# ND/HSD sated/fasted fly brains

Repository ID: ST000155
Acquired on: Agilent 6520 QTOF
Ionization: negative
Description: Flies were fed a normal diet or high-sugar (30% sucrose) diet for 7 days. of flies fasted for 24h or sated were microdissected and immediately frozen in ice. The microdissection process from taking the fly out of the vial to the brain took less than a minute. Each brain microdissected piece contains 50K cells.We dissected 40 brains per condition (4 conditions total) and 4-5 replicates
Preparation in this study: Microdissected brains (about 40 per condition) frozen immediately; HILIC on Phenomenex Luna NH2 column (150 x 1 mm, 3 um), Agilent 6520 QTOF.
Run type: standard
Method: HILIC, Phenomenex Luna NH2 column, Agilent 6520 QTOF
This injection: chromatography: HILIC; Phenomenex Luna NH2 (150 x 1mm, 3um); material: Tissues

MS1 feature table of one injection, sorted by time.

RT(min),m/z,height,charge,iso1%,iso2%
23.88,396.047,7.9e2,-,-,-
23.88,716.756,7.1e2,-,-,-
23.88,340.925,6.7e2,-,-,-
23.88,942.714,6.5e2,-,-,-
23.88,174.056,5.8e2,-,-,-
23.88,379.530,5.8e2,-,-,-
23.90,777.110,1.4e3,-,-,-
23.90,759.768,1.0e3,-,-,-
23.90,275.015,9.4e2,-,-,-
23.90,701.944,8.7e2,-,-,-
23.90,742.763,6.9e2,-,-,-
23.90,762.767,6.5e2,-,-,-
23.90,753.929,6.2e2,-,-,-
23.91,252.922,1.1e3,-,-,-
23.91,623.967,9.9e2,-,-,-
23.91,684.787,8.1e2,-,-,-
23.91,485.981,7.6e2,-,-,-
23.91,735.771,7.5e2,-,-,-
23.91,475.022,7.3e2,-,-,-
23.91,804.767,6.6e2,1,47,-
23.91,557.946,6.1e2,-,-,-
23.93,579.957,1.2e3,-,-,-
23.93,681.793,1.1e3,-,-,-
23.93,798.088,9.2e2,-,-,-
23.93,559.508,9.2e2,-,-,-
23.93,492.802,8.0e2,-,-,-
23.93,561.805,6.3e2,-,-,-
23.93,562.830,5.9e2,-,-,-
23.95,398.540,1.4e3,-,-,-
23.95,158.926,1.3e3,-,-,-
23.95,424.016,8.9e2,-,-,-
23.96,502.837,1.0e3,-,-,-
23.96,621.824,1.0e3,-,-,-
23.96,478.835,1.0e3,-,-,-
23.96,381.090,9.2e2,-,-,-
23.96,702.804,6.5e2,-,-,-
23.96,545.992,6.4e2,-,-,-
23.98,541.996,1.5e3,-,-,-
23.98,210.998,1.1e3,-,-,-
23.98,406.533,1.1e3,-,-,-
23.98,699.794,1.0e3,-,-,-
23.98,890.060,9.0e2,-,-,-
23.98,463.521,8.6e2,-,-,-
23.98,589.495,7.5e2,-,-,-
23.98,521.847,6.8e2,-,-,-
23.98,141.016,6.7e2,-,-,-
23.98,605.963,6.4e2,-,-,-
23.98,778.111,6.0e2,-,-,-
23.98,295.889,5.9e2,-,-,-
24.00,524.514,1.4e3,-,-,-
24.00,637.787,1.1e3,-,-,-
24.00,346.055,1.1e3,-,-,-
24.00,683.790,1.0e3,-,-,-
24.00,814.072,9.3e2,-,-,-
24.00,494.527,6.4e2,-,-,-
24.00,531.512,5.8e2,-,-,-
24.00,884.035,5.7e2,-,-,-
24.00,580.488,5.5e2,-,-,-
24.00,543.848,5.4e2,-,-,-
24.01,501.839,1.5e3,-,-,-
24.01,353.858,1.5e3,-,-,-
24.01,461.524,1.3e3,-,-,-
24.01,481.534,1.3e3,-,-,-
24.01,540.517,1.1e3,-,-,-
24.01,761.766,9.9e2,-,-,-
24.01,292.086,8.6e2,-,-,-
24.01,827.093,8.2e2,-,-,-
24.01,597.823,7.7e2,-,-,-
24.01,513.515,7.2e2,-,-,-
24.01,339.075,7.1e2,-,-,-
24.01,1006.029,7.1e2,-,-,-
24.01,315.025,7.1e2,-,-,-
24.01,424.537,6.2e2,-,-,-
24.01,598.504,6.2e2,-,-,-
24.01,575.085,5.7e2,-,-,-
24.01,551.999,5.6e2,-,-,-
24.01,288.913,5.5e2,-,-,-
24.01,485.529,5.5e2,-,-,-
24.03,461.055,1.3e3,-,-,-
24.03,509.515,1.2e3,-,-,-
24.03,639.783,1.2e3,-,-,-
24.03,481.527,1.1e3,-,-,-
24.03,381.081,8.9e2,-,-,-
24.03,405.555,8.2e2,-,-,-
24.03,492.522,8.2e2,-,-,-
24.03,197.039,7.1e2,-,-,-
24.03,494.534,6.9e2,-,-,-
24.03,750.135,6.8e2,-,-,-
24.03,435.060,6.5e2,-,-,-
24.05,868.057,1.5e3,1,36,-
24.05,559.515,1.3e3,2,67,-
24.05,254.907,1.1e3,-,-,-
24.05,890.068,1.0e3,-,-,-
24.05,94.981,8.7e2,-,-,-
24.05,492.530,7.4e2,-,-,-
24.05,380.544,6.9e2,-,-,-
24.05,78.960,6.9e2,-,-,-
24.05,968.035,6.7e2,-,-,-
24.05,378.999,5.9e2,-,-,-
24.05,357.088,5.8e2,-,-,-
